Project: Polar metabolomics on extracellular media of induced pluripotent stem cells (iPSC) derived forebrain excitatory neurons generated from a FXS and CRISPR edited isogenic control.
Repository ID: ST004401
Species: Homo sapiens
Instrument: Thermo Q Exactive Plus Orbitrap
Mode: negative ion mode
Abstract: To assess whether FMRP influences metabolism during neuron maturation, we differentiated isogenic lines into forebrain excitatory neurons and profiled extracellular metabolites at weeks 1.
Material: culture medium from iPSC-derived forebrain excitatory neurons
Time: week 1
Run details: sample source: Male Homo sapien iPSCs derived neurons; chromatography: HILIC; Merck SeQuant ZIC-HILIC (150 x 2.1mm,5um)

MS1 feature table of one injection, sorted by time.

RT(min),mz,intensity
0.08,219.175,2.9e4
0.11,157.086,3.1e4
0.13,135.044,4.3e4
0.13,143.070,3.6e4
0.16,139.006,5.7e4
0.16,128.071,4.7e4
0.16,137.939,3.7e4
0.18,163.050,3.7e4
0.18,130.050,3.2e4
0.21,165.018,4.2e4
0.21,145.015,3.7e4
0.23,164.057,6.8e4
0.23,168.077,5.6e4
0.23,103.029,5.3e4
0.23,173.065,4.3e4
0.23,148.087,4.2e4
0.23,198.041,4.0e4
0.23,125.054,3.8e4
0.23,262.085,3.4e4
0.23,235.084,3.1e4
0.23,248.115,3.1e4
0.25,109.051,5.0e4
0.25,188.046,3.5e4
0.25,91.012,3.0e4
0.28,195.052,3.8e4
0.28,229.120,3.4e4
0.30,174.049,4.7e4
0.30,174.030,4.3e4
0.30,164.890,4.2e4
0.30,85.998,3.9e4
0.30,192.041,3.5e4
0.30,153.041,3.2e4
0.33,117.020,2.5e5
0.33,144.044,6.1e4
0.33,181.072,5.7e4
0.33,182.056,5.5e4
0.33,99.055,4.9e4
0.33,136.998,4.8e4
0.33,151.014,4.8e4
0.33,204.052,4.7e4
